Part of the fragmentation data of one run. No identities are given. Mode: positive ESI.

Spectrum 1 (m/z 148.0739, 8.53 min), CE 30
- s > 30 %: 85.0478 131.0536
- m 5–30 %: 84.0446
- w ≤ 5 %: 77.0399 130.0485

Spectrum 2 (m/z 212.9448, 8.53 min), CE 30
- s > 30 %: 70.0657 168.0663 195.1140 196.0618

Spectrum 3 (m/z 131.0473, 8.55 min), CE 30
- s > 30 %: 85.0478
- m 5–30 %: 84.0446
- w ≤ 5 %: 86.0319 103.0586

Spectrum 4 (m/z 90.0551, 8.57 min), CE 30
- s > 30 %: 72.0810
- m 5–30 %: 90.0552

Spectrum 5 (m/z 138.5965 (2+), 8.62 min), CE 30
- s > 30 %: 55.0546 61.0109 72.0810 84.0684 87.0265 92.5816 106.0815 106.5973 114.1028 157.1087
- m 5–30 %: 60.0559 98.0601 101.0422 113.1075 130.0835 131.1292 152.1075 153.1386

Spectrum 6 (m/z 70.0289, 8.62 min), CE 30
- s > 30 %: 70.0289
- w ≤ 5 %: 53.0027

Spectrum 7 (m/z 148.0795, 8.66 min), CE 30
- s > 30 %: 84.0445 102.0551
- m 5–30 %: 130.0500
- w ≤ 5 %: 85.0288

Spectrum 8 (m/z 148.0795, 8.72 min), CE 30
- s > 30 %: 84.0445 102.0552
- m 5–30 %: 130.0500
- w ≤ 5 %: 144.8403

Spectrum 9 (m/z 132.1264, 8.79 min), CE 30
- s > 30 %: 60.0560 72.0809 73.0842 115.1065
- m 5–30 %: 61.0530 61.0592 98.0795
- w ≤ 5 %: 114.1027

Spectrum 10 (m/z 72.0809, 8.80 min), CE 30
- s > 30 %: 72.0809
- w ≤ 5 %: 55.0546

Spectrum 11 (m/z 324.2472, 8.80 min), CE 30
- s > 30 %: 131.1293
- m 5–30 %: 60.0559 72.0809 114.1028

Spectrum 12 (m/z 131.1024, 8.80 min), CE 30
- s > 30 %: 60.0560 72.0810
- m 5–30 %: 114.1028
- w ≤ 5 %: 97.0760

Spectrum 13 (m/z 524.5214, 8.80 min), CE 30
- s > 30 %: 60.9964 66.8889 96.9147 114.1027 131.1294

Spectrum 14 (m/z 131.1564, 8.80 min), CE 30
- s > 30 %: 60.0560 72.0809 114.1028
- m 5–30 %: 97.0762

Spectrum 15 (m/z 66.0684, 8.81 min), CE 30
- s > 30 %: 55.0546 60.0559
- w ≤ 5 %: 50.2099 53.0390 55.0295 56.0499

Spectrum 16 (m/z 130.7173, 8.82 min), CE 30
- s > 30 %: 60.0560 72.0809
- m 5–30 %: 97.0763 114.1027

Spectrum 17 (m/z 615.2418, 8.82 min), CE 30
- s > 30 %: 131.1292
- m 5–30 %: 60.0559 72.0809 114.1027

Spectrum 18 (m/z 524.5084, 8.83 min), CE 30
- s > 30 %: 131.1291 314.7264 480.0710 520.3827

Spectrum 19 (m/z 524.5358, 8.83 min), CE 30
- s > 30 %: 131.1294
- m 5–30 %: 298.2766 304.2013 377.2588

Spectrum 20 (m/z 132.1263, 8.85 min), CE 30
- s > 30 %: 60.0559 72.0810 73.0843 115.1065
- m 5–30 %: 61.0531 61.0592 98.0794
- w ≤ 5 %: 50.0517 91.9535 114.1026

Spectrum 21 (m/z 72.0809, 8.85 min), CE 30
- s > 30 %: 72.0809
- w ≤ 5 %: 55.0546

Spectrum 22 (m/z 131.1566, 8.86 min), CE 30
- s > 30 %: 60.0559 72.0809
- m 5–30 %: 114.1027
- w ≤ 5 %: 97.0761

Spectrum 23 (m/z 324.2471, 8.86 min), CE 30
- s > 30 %: 131.1293
- m 5–30 %: 60.0559 72.0810 114.1027

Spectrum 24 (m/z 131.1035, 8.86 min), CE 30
- s > 30 %: 60.0560 72.0809
- m 5–30 %: 97.0763 114.1028

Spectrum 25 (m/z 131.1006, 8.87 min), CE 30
- s > 30 %: 60.0559 72.0809 114.1027
- m 5–30 %: 97.0762

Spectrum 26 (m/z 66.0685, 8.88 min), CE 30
- s > 30 %: 55.0547
- m 5–30 %: 55.0295 60.0560 63.9354

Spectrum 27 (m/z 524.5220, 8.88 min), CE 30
- s > 30 %: 131.1295 304.2074 328.7692 516.5186

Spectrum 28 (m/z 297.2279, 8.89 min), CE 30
- s > 30 %: 131.1293
- m 5–30 %: 60.0560 72.0810 114.1027

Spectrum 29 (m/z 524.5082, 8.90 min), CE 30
- s > 30 %: 59.0641 131.1294 230.0358 279.8297

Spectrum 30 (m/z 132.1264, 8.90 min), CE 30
- s > 30 %: 60.0559 72.0809 73.0842
- m 5–30 %: 61.0530 61.0593 115.1065
- w ≤ 5 %: 70.9348 98.0797 102.0017 114.1032

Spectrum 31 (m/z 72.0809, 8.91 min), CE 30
- s > 30 %: 72.0809
- w ≤ 5 %: 55.0546

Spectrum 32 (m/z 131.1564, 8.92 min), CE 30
- s > 30 %: 60.0560 72.0810
- m 5–30 %: 97.0762 114.1030

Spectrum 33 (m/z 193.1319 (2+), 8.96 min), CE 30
- s > 30 %: 193.1318
- m 5–30 %: 59.0733 60.0811 70.0653 112.0870 149.5975 229.1545
- w ≤ 5 %: 58.0655 71.0491 112.5789 124.0758 135.5819 170.1292 171.1372 175.1194 228.1709 229.1299 270.1562

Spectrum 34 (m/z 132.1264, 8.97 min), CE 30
- s > 30 %: 60.0560 72.0810 73.0842 115.1066
- m 5–30 %: 61.0110 61.0529 61.0594 98.0795
- w ≤ 5 %: 76.0847 84.0445 86.0601 86.0965 98.1020 114.1030

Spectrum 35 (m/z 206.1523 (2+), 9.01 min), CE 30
- s > 30 %: 206.1523
- m 5–30 %: 84.0809 131.0537 146.9820
- w ≤ 5 %: 51.5358 51.5390 58.0655 60.0812 86.0965 128.1069 130.0501 138.0912 143.1545 178.0901 183.1495 184.1572 188.0016 241.1548

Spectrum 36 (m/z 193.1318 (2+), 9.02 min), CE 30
- s > 30 %: 193.1319
- m 5–30 %: 59.0733 70.0653 112.0871 149.5976 229.1548
- w ≤ 5 %: 58.0655 60.0811 112.5788 124.0759 135.5821 170.1291 171.1372 172.1207 175.1194 228.1713 229.1300 270.1564

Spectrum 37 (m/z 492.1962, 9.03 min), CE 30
- s > 30 %: 184.0736
- w ≤ 5 %: 60.0810 86.0966 125.0000

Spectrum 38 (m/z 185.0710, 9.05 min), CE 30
- s > 30 %: 87.0998 125.0000
- m 5–30 %: 60.0811 61.0844 126.0034
- w ≤ 5 %: 86.0967 98.9845 105.1106

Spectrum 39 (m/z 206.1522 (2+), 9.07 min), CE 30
- s > 30 %: 206.1521
- m 5–30 %: 84.0808 146.9819
- w ≤ 5 %: 51.5358 51.5389 58.0654 60.0811 70.0652 86.0965 128.1068 130.0499 131.0535 143.1545 183.1495 184.1574 188.0017 214.3574 241.1547

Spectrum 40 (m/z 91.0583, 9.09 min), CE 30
- s > 30 %: 91.0583
- m 5–30 %: 73.0476
- w ≤ 5 %: 63.9744

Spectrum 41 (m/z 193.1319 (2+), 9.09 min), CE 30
- s > 30 %: 193.1318
- m 5–30 %: 58.0655 70.0653 112.0872 149.5975 229.1546
- w ≤ 5 %: 59.0734 60.0811 112.5791 124.0759 135.5819 171.1367 175.1192 176.0708 215.1538 228.1710 229.1300 270.1565

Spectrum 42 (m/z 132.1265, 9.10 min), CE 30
- s > 30 %: 60.0559 72.0809 73.0842 115.1065
- m 5–30 %: 61.0530 61.0592 98.0793
- w ≤ 5 %: 114.1026

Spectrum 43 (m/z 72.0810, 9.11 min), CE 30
- s > 30 %: 72.0809
- w ≤ 5 %: 55.0546

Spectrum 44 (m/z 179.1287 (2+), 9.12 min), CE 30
- s > 30 %: 84.0810 147.6126 179.1286 228.1711 229.1547
- m 5–30 %: 60.0810 67.0545 70.0653 85.0650 92.0785 142.0862 152.0707 169.0977 183.1496 340.2239
- w ≤ 5 %: 124.0760 170.1239 281.1497

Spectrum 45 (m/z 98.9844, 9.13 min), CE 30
- s > 30 %: 98.9843

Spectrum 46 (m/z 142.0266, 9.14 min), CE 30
- s > 30 %: 79.3548 81.4937 83.2420 96.0529

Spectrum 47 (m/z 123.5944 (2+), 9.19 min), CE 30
- s > 30 %: 78.0628 117.1024 183.1495 229.1550
- m 5–30 %: 58.0655 59.0733 60.0811 67.0545 78.5646 92.0784 95.0494 97.0524 123.5944 143.1181 155.1182 184.1530 230.1581
- w ≤ 5 %: 99.0919

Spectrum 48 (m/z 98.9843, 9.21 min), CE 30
- s > 30 %: 98.9843
- w ≤ 5 %: 99.0553

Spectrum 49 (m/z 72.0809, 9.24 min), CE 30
- s > 30 %: 72.0809
- w ≤ 5 %: 55.0546

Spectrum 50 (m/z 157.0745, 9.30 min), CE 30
- s > 30 %: 111.0751
- m 5–30 %: 96.0638 110.0714
- w ≤ 5 %: 84.0637 94.0481 95.0605

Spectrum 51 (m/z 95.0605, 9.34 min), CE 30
- s > 30 %: 95.0605
- m 5–30 %: 68.0496

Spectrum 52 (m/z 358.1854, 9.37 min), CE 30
- s > 30 %: 184.0736
- m 5–30 %: 175.1192
- w ≤ 5 %: 86.0965 124.9998 358.1853

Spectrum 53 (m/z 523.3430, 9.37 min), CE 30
- s > 30 %: 175.1191
- w ≤ 5 %: 60.0559 116.0709 349.2308

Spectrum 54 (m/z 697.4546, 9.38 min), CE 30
- s > 30 %: 175.1191
- m 5–30 %: 349.2309

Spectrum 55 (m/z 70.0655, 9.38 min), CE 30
- s > 30 %: 70.0653
- w ≤ 5 %: 68.0496

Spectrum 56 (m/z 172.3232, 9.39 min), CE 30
- s > 30 %: 81.2485 150.7205

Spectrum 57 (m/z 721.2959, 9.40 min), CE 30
- s > 30 %: 175.1201 218.7696 398.3684 580.5423

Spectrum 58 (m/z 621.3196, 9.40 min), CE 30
- s > 30 %: 175.1192
- m 5–30 %: 349.2311

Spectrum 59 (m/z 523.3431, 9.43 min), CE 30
- s > 30 %: 175.1192
- w ≤ 5 %: 60.0559 349.2307

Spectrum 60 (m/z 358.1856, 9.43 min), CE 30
- s > 30 %: 184.0735
- m 5–30 %: 175.1192
- w ≤ 5 %: 86.0965 124.9999 358.1849

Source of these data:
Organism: Arabidopsis thaliana
Acquired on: Thermo Q Exactive HF hybrid Orbitrap
This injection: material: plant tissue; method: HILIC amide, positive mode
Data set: Arabidopsis Nit1 knockout metabolomics
